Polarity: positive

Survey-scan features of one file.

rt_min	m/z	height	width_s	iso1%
2.65	112.021	7.1e0	6	-
2.66	261.043	3.1e1	4	-
2.66	158.008	1.5e1	5	-
2.66	157.133	1.3e1	4	-
2.66	158.085	9.1e0	4	-
2.66	195.123	2.1e1	4	-
2.68	128.956	4.3e1	4	-
2.68	282.161	3.0e1	4	-
2.69	406.167	1.1e1	5	-
2.69	100.506	6.1e0	8	-
2.70	113.964	3.6e1	3	-
2.70	314.050	8.1e0	5	-
2.71	494.243	2.2e1	3	-
2.72	143.960	8.1e0	4	-
2.73	173.133	2.8e1	5	-
2.73	286.188	1.6e1	5	-
2.73	112.077	9.1e0	3	-
2.73	145.933	8.1e0	8	-
2.73	179.053	7.1e0	6	-
2.74	333.195	1.3e1	4	-
2.75	177.055	2.0e1	5	-
2.76	113.968	3.4e1	6	-
2.76	246.144	3.1e1	2	-
2.77	331.001	3.9e1	3	-
2.77	158.004	1.1e1	6	-
2.78	159.029	4.5e1	3	-
2.78	243.140	4.2e1	3	-
2.78	322.213	3.1e1	3	-
2.78	103.044	7.0e0	3	-
2.82	110.020	8.1e0	3	-
2.84	159.032	3.3e1	3	-
2.84	254.090	1.8e1	4	-
2.84	415.218	7.1e0	4	-
2.85	132.101	2.8e1	4	-
2.86	155.073	9.1e0	3	-
2.87	189.128	4.8e1	2	-
2.87	374.213	9.6e0	2	-
2.87	159.028	2.0e1	2	-
2.88	347.195	1.6e1	4	-
2.88	110.020	9.1e0	5	-
2.88	817.435	6.1e0	3	-
2.90	363.163	3.6e1	4	-
2.90	111.021	2.2e1	10	-
2.90	102.096	8.1e0	4	-
2.91	186.965	2.0e1	6	-
2.91	179.131	1.8e1	3	-
2.92	185.162	8.1e0	5	-
2.93	247.135	3.2e1	2	-
2.93	116.072	1.1e1	9	-
2.93	543.277	7.1e0	2	-
2.94	130.968	4.1e1	30	-
2.96	332.222	3.0e1	4	-
2.96	213.165	1.7e1	5	-
2.96	158.006	1.2e1	5	-
2.96	472.278	8.9e0	5	-
2.97	128.955	3.5e1	11	-
2.98	403.213	8.6e0	3	-
2.98	110.015	7.0e0	5	-
2.98	368.233	8.8e0	4	-
2.99	113.967	4.7e1	20	-
3.00	169.981	8.1e0	4	-
3.01	130.971	3.4e1	7	-
3.01	128.953	3.2e1	5	-
3.01	146.062	2.0e1	3	-
3.01	115.972	1.3e1	4	-
3.01	111.984	1.3e1	7	-
3.02	757.190	1.7e1	3	-
3.07	450.158	4.6e1	6	-
3.07	197.997	3.1e1	3	-
3.07	338.173	1.2e1	2	-
3.09	334.146	1.4e1	3	-
3.09	218.126	8.1e0	3	-
3.10	128.956	2.9e1	5	-
3.10	141.965	2.8e1	6	-
3.10	111.022	1.8e1	6	-
3.10	154.996	1.1e1	7	-
3.10	405.228	9.0e0	4	-
3.11	141.962	3.9e1	7	-
3.13	116.076	1.4e1	7	-
3.13	100.509	6.1e0	5	-
3.16	130.969	4.3e1	14	-
3.16	116.069	1.2e1	5	-
3.18	223.110	3.3e1	3	-
3.18	288.194	2.6e1	4	-
3.18	115.966	8.1e0	15	-
3.18	162.063	7.1e0	3	-
3.20	263.149	2.1e1	5	-
3.20	221.089	9.5e0	4	-
3.20	126.960	8.1e0	6	-
3.21	326.223	7.3e0	5	-
3.22	420.154	4.7e1	3	-
3.22	411.093	3.4e1	3	-
3.22	165.055	2.8e1	2	-
3.22	113.063	8.1e0	5	-
3.23	787.198	3.9e1	2	-
3.23	376.172	2.6e1	2	-
3.24	743.200	4.2e1	5	-
3.26	115.078	3.7e1	3	-
3.26	177.065	1.3e1	4	-
3.26	111.020	2.5e1	32	-
3.26	100.507	6.1e0	6	-
3.28	112.018	7.1e0	7	-
3.30	277.122	2.8e1	3	-
3.30	102.011	8.1e0	3	-
3.31	205.093	3.4e1	6	-
3.31	295.121	2.9e1	4	-
3.31	773.215	1.9e1	2	-
3.31	302.205	1.7e1	2	-
3.31	439.109	8.0e0	6	-
3.31	513.064	2.9e1	2	-
3.31	186.958	2.2e1	6	-
3.32	222.119	2.6e1	6	-
3.34	177.056	1.0e1	7	-
3.36	158.003	1.6e1	4	-
3.37	526.217	1.6e1	2	-
3.37	110.019	8.1e0	4	-
3.37	145.090	1.6e1	4	-
3.38	114.094	2.6e1	3	-
3.38	159.968	8.1e0	5	-
3.39	552.257	3.7e1	3	-
3.39	100.511	9.1e0	6	-
3.40	743.195	3.9e1	6	-
3.41	186.964	1.9e1	5	-
3.41	236.104	1.7e1	2	-
3.42	113.965	4.9e1	22	-
3.42	186.961	2.5e1	10	-
3.42	147.045	2.4e1	4	-
3.42	141.960	3.4e1	11	-
3.42	100.511	9.1e0	6	-
3.43	503.221	2.0e1	3	-
3.43	339.115	1.7e1	2	-
3.43	147.051	1.6e1	4	-
3.43	480.108	1.0e1	4	-
3.43	110.020	7.1e0	4	-
3.44	130.971	3.5e1	5	-
3.44	116.073	1.1e1	4	-
3.45	581.160	1.8e1	4	-
3.45	115.969	6.8e0	7	-
3.47	197.086	3.2e1	3	-
3.47	112.960	1.2e1	6	-
3.48	262.117	4.1e1	2	-
3.49	474.278	7.8e0	4	-
3.50	113.968	4.2e1	16	-
3.50	169.982	9.1e0	8	-
3.53	417.246	2.4e1	4	-
3.53	143.960	8.1e0	6	-
3.53	300.196	1.1e1	4	-
3.54	128.954	3.9e1	26	-
3.54	110.017	1.1e1	4	-
3.55	127.076	4.6e1	3	-
3.55	162.020	2.2e1	3	-
3.55	263.141	2.0e1	4	-
3.57	349.105	1.1e1	4	-
3.59	614.150	4.1e1	4	-
3.59	461.107	1.7e1	3	-
3.59	612.135	1.2e1	3	-
3.59	1212.242	7.1e0	4	-
3.60	608.613	4.3e1	2	-
3.60	681.093	2.9e1	3	-
3.60	598.158	1.1e1	4	-
3.61	629.124	1.1e1	5	-
3.61	100.507	8.1e0	3	-
3.63	130.162	1.6e1	3	-
3.63	158.013	7.1e0	5	-
3.64	130.969	4.2e1	28	-
3.64	440.194	2.4e1	4	-
3.64	495.290	9.1e0	6	-
3.64	114.971	8.1e0	7	-
3.64	116.077	9.0e0	4	-
3.65	111.985	1.4e1	3	-
3.67	444.213	3.4e1	4	-
3.67	115.967	1.3e1	7	-
3.69	443.216	6.1e0	3	-
3.70	141.964	3.2e1	13	-
3.70	112.015	1.1e1	6	-
3.70	616.265	2.1e1	3	-
3.73	727.223	3.2e1	5	-
3.73	449.105	2.3e1	3	-
3.74	111.021	2.8e1	10	-
3.74	667.841	2.3e1	4	-
3.74	155.005	7.3e0	3	-
3.75	186.961	2.4e1	2	-
3.75	668.362	2.1e1	5	-
3.75	145.935	1.0e1	5	-
3.76	113.969	3.6e1	10	-
3.78	634.077	3.4e1	3	-
3.79	1212.230	1.4e1	6	-
3.80	1795.359	5.1e1	4	80
3.80	1773.443	3.6e1	4	-
3.81	681.080	4.7e1	4	-
3.81	1218.240	2.8e1	3	-
3.81	318.208	2.7e1	3	-
3.81	1194.309	1.8e1	3	-
3.81	1185.259	1.5e1	4	102
3.81	614.157	5.3e1	8	-
3.81	675.103	2.0e1	8	-
3.82	603.144	4.2e1	6	-
3.82	609.605	1.7e1	4	-
3.82	615.151	1.5e1	7	-
3.83	110.021	1.2e1	3	-
